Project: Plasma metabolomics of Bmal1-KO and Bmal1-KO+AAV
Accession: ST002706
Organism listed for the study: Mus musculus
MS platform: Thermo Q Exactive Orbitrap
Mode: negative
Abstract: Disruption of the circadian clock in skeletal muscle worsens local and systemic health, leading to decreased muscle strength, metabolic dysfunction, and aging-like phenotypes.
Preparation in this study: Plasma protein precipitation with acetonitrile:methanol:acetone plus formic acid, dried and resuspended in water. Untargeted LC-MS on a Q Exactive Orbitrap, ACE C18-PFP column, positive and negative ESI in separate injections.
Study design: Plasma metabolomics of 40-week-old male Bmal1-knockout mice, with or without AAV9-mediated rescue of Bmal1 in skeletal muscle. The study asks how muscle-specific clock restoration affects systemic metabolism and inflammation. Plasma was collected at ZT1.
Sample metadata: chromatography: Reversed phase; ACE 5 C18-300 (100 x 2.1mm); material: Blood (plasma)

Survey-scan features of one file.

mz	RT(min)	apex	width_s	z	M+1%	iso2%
538.153	8.76	2.5e5	2	1	23	-
186.737	8.76	2.0e5	3	-	-	-
412.976	8.76	1.8e5	3	-	-	-
232.448	8.76	1.1e5	3	-	-	-
493.078	8.76	3.7e5	2	1	21	-
113.024	8.76	2.3e5	5	-	-	-
398.998	8.76	2.1e5	3	-	-	-
471.096	8.76	1.5e5	2	-	-	-
90.027	8.76	1.3e5	113	-	-	-
341.040	8.76	1.1e5	3	-	-	-
256.990	8.76	1.1e5	3	-	-	-
175.025	8.77	2.3e5	2	-	-	-
567.171	8.77	2.2e5	2	1	35	-
419.056	8.77	1.4e5	3	-	-	-
271.984	8.78	1.5e5	3	-	-	-
322.981	8.78	3.5e5	2	1	11	-
295.129	8.78	1.6e5	2	1	15	-
299.020	8.78	1.3e5	2	1	14	-
361.036	8.79	2.5e5	2	1	19	-
195.063	8.80	4.9e5	3	1	10	-
263.052	8.80	1.4e5	3	1	11	-
287.014	8.80	1.3e5	2	1	11	-
325.069	8.80	1.0e5	2	1	18	-
219.027	8.80	3.4e5	3	1	12	-
175.097	8.81	3.3e5	3	1	9	-
127.049	8.81	2.7e5	3	-	-	-
193.035	8.81	5.1e5	3	1	7	2
358.054	8.81	1.6e5	2	1	16	-
251.059	8.81	1.1e5	3	1	12	-
215.032	8.83	1.0e5	8	-	-	-
190.051	8.83	1.8e5	3	1	12	-
347.134	8.83	1.6e5	3	1	17	-
317.075	8.83	1.3e5	3	1	14	-
241.108	8.84	2.3e5	3	1	16	-
285.170	8.85	1.0e5	3	1	19	-
201.113	8.87	4.5e5	3	1	11	-
294.023	8.87	1.1e5	3	1	18	-
267.004	8.87	1.0e5	3	-	-	-
345.020	8.87	1.9e5	3	1	15	-
321.059	8.87	1.2e5	3	1	12	-
171.102	8.88	4.8e5	3	1	10	-
239.090	8.88	1.9e5	3	1	10	-
192.066	8.90	2.8e5	3	1	10	-
336.148	8.90	1.8e5	2	1	17	-
248.132	8.92	1.4e5	3	1	16	-
431.097	8.92	3.3e5	3	1	24	6
635.197	8.92	1.7e5	2	1	33	8
162.023	8.93	4.3e5	3	1	7	6
288.994	8.93	1.8e5	5	1	11	-
203.129	8.93	1.0e5	3	1	11	-
159.102	8.93	2.1e5	3	1	9	-
221.006	8.93	1.9e5	5	1	11	-
244.118	8.93	1.7e5	3	1	12	-
239.002	8.95	1.4e5	3	1	12	-
145.087	8.95	5.6e5	3	1	8	-
239.089	8.95	1.1e5	3	1	11	-
190.051	8.96	1.9e5	3	1	16	-
172.040	8.96	1.6e5	4	1	17	-
322.096	8.96	1.4e5	3	1	16	-
288.127	8.97	1.1e5	3	1	18	-
387.202	8.97	3.4e5	3	1	20	4
409.222	8.97	1.8e5	3	1	27	-
233.043	8.98	5.9e5	3	1	11	2
147.045	8.98	1.6e5	3	1	9	-
349.092	8.98	1.6e5	3	1	22	-
549.160	8.98	1.0e5	3	1	26	-
171.066	8.99	6.4e5	7	1	9	1
274.069	9.01	6.7e5	3	1	13	2
75.008	9.01	1.4e5	37	-	-	-
291.091	9.04	2.3e5	3	1	14	-
181.087	9.04	1.7e5	3	1	12	-
595.166	9.04	1.1e5	2	1	34	9
902.452	9.06	2.8e5	3	1	53	16
102.956	9.07	1.7e5	39	-	-	-
253.071	9.07	1.5e5	3	1	11	-
157.012	9.08	4.1e5	45	-	-	-
188.035	9.08	3.1e5	3	1	13	-
139.022	9.08	3.0e5	3	1	8	10
116.050	9.08	2.1e5	3	-	-	-
549.160	9.09	1.9e5	3	1	30	6
299.064	9.10	2.8e5	3	1	14	-
201.113	9.10	1.7e5	3	1	13	-
216.124	9.11	6.7e5	3	1	11	-
290.010	9.11	2.8e5	3	1	13	4
304.080	9.12	1.9e5	3	1	17	-
189.113	9.12	1.2e5	3	1	11	-
160.040	9.13	5.9e5	2	-	-	-
732.356	9.13	2.9e5	3	1	41	11
175.097	9.13	2.7e5	3	1	9	-
135.045	9.13	1.0e5	3	1	11	-
321.004	9.14	3.5e5	3	1	14	4
289.165	9.14	2.0e5	3	1	15	-
252.009	9.14	1.7e5	4	-	-	-
231.113	9.14	1.1e5	3	1	18	-
179.035	9.15	5.6e5	3	1	10	-
266.139	9.16	2.0e5	3	1	15	-
273.043	9.16	1.8e5	3	1	13	8
431.098	9.16	2.3e5	3	1	23	-
184.097	9.17	2.1e5	3	1	10	-
119.050	9.17	1.5e5	3	1	8	-
